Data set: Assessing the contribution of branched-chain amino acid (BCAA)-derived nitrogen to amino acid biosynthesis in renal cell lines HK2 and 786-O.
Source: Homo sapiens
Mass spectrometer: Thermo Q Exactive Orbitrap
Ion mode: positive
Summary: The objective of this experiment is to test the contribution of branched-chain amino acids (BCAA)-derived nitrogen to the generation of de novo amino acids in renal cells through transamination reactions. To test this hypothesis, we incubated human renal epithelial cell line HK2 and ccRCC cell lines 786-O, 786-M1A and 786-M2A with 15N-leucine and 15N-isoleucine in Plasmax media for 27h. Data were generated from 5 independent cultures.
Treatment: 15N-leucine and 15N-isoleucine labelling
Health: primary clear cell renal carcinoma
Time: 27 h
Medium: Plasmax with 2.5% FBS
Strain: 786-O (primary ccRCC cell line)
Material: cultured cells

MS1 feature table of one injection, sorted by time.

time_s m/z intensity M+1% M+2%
319 98.984 6.2e5 - -
319 217.068 2.2e5 - -
319 172.133 1.1e5 - -
319 166.143 9.7e4 - -
320 136.075 9.4e5 - -
320 180.044 1.9e5 - -
320 129.102 1.5e5 - -
320 266.074 1.1e5 - -
321 112.050 1.7e5 - -
321 142.165 1.2e5 - -
321 173.080 1.1e5 - -
323 139.086 1.0e5 - -
323 142.176 9.0e4 - -
323 142.154 8.8e4 - -
324 309.202 2.5e5 - -
324 344.033 2.4e5 - -
325 350.986 9.9e4 - -
327 274.909 1.4e5 - -
327 159.065 1.0e5 - -
327 220.177 7.9e4 - -
328 306.253 1.2e5 - -
328 406.201 7.9e4 - -
329 98.984 6.6e5 - -
329 179.127 8.3e4 - -
330 128.143 8.4e5 - -
330 145.985 4.5e5 - -
330 148.096 4.2e5 - -
330 223.096 1.4e5 - -
330 316.187 1.1e5 - -
330 129.138 1.1e5 - -
330 129.065 8.5e4 - -
330 113.059 7.9e4 - -
332 88.050 9.2e4 - -
334 168.946 1.5e5 - -
336 103.086 9.3e4 - -
337 105.953 1.4e5 - -
337 155.106 1.2e5 - -
337 164.066 1.1e5 - -
337 220.169 1.1e5 - -
337 137.079 1.0e5 - -
337 612.180 9.2e4 - -
338 275.257 1.3e5 - -
338 118.081 1.2e5 - -
338 122.081 1.1e5 - -
338 101.115 1.1e5 - -
339 335.157 3.0e5 17 -
339 527.433 1.0e5 - -
339 237.195 9.0e4 - -
339 268.013 8.7e4 - -
341 165.113 1.9e5 - -
341 202.042 1.5e5 - -
341 611.182 1.2e5 - -
341 145.979 1.0e5 - -
342 126.131 3.1e5 - -
342 210.092 1.5e5 - -
343 173.092 2.5e5 - -
345 130.159 7.8e5 - -
345 98.984 5.9e5 - -
345 158.081 1.6e5 - -
345 283.164 1.1e5 - -
345 174.038 1.1e5 - -
345 167.110 1.0e5 - -
345 257.074 1.0e5 - -
345 118.098 9.5e4 - -
345 123.040 9.4e4 - -
345 571.459 8.7e4 - -
346 88.075 6.1e5 - -
346 159.112 4.9e5 - -
346 203.138 2.9e5 - -
346 118.089 2.4e5 - -
346 126.122 2.4e5 - -
346 118.081 2.3e5 - -
346 446.083 2.0e5 - -
346 185.128 1.2e5 - -
346 400.886 1.0e5 - -
347 126.120 3.6e5 - -
347 162.050 1.7e5 - -
347 212.127 1.6e5 - -
347 228.122 1.5e5 - -
347 260.185 1.1e5 - -
347 225.122 1.0e5 - -
347 236.149 9.6e4 - -
347 252.179 8.0e4 - -
348 288.252 1.1e6 - -
348 261.120 1.0e6 14 -
348 126.140 6.2e5 - -
348 126.141 5.9e5 - -
348 194.117 3.9e5 - -
348 454.133 3.1e5 - -
348 191.110 2.8e5 - -
348 212.105 2.6e5 - -
348 79.124 2.5e5 - -
348 260.221 2.0e5 - -
348 126.176 1.9e5 - -
348 239.148 1.9e5 - -
348 251.175 1.5e5 - -
348 404.299 1.4e5 - -
348 483.407 1.3e5 - -
348 143.081 1.2e5 - -
348 96.080 1.1e5 - -
348 180.101 1.0e5 - -
348 448.080 9.1e4 - -
350 111.117 9.9e5 - -
350 356.217 8.8e5 18 -
350 128.140 6.1e5 - -
350 126.150 3.0e5 - -
350 444.086 2.4e5 - -
350 212.103 2.2e5 - -
350 240.170 1.8e5 - -
350 202.180 1.6e5 - -
350 198.112 1.5e5 - -
350 264.158 1.4e5 - -
350 126.144 1.4e5 - -
350 168.166 1.4e5 - -
350 155.046 1.3e5 - -
350 456.130 1.1e5 - -
350 224.127 1.0e5 - -
350 260.127 9.8e4 - -
350 394.188 9.0e4 - -
351 302.146 1.3e5 - -
351 151.111 1.0e5 - -
351 80.049 9.2e4 - -
351 254.993 8.9e4 - -
351 277.094 8.5e4 - -
352 212.084 2.9e5 - -
352 170.099 2.7e5 - -
352 103.124 2.0e5 - -
352 364.341 1.5e5 - -
352 104.107 1.3e5 - -
352 237.169 1.2e5 - -
352 438.304 9.4e4 - -
352 212.179 8.6e4 - -
352 286.017 8.1e4 - -
353 452.136 3.4e5 - -
353 193.094 2.4e5 - -
353 412.349 2.3e5 - -
353 298.096 1.4e5 - -
353 228.058 1.1e5 - -
353 212.108 1.1e5 - -
353 318.154 1.0e5 - -
353 160.096 9.2e4 - -
353 95.060 9.0e4 - -
353 136.105 8.3e4 - -
353 317.287 8.0e4 - -
355 244.094 6.1e5 - -
355 244.117 1.3e5 - -
355 95.024 1.1e5 - -
355 115.075 1.1e5 - -
355 141.091 1.1e5 - -
355 508.346 1.1e5 - -
355 199.180 1.0e5 - -
355 270.180 9.3e4 - -
355 166.049 8.6e4 - -
355 168.068 8.3e4 - -
355 366.283 8.3e4 - -
355 202.107 8.1e4 - -
356 125.107 1.7e5 - -
356 188.175 1.5e5 - -
356 342.201 1.5e5 - -
356 116.057 1.5e5 - -
356 204.113 1.4e5 - -
356 337.223 1.4e5 - -
356 126.145 1.3e5 - -
356 97.039 1.2e5 - -
356 344.315 1.0e5 - -
356 584.471 9.7e4 - -
357 88.075 6.3e5 - -
357 126.123 2.5e5 - -
357 306.180 2.1e5 - -
357 126.152 2.1e5 - -
357 126.097 1.5e5 - -
357 221.138 9.8e4 - -
357 196.865 9.3e4 - -
357 250.118 8.8e4 - -
357 198.862 8.4e4 - -
358 289.256 2.0e5 - -
358 292.035 1.4e5 - -
360 175.057 1.8e5 - -
361 212.085 2.6e5 - -
362 212.060 8.9e4 - -
365 117.090 1.3e5 - -
365 142.116 1.2e5 - -
365 199.180 1.1e5 - -
366 136.075 9.7e5 - -
366 222.169 3.1e5 - -
366 122.096 1.8e5 - -
366 192.074 1.7e5 - -
367 114.128 3.2e5 - -
367 277.948 1.4e5 - -
368 100.112 1.1e6 - -
368 442.070 7.0e5 - -
368 109.065 8.7e4 - -
370 446.064 2.5e5 - -
370 87.044 1.8e5 - -
370 253.969 9.1e4 - -
371 195.044 1.9e5 - -
372 117.053 2.3e5 - -
372 540.446 1.9e5 - -
372 170.096 1.4e5 - -
372 235.153 1.1e5 - -
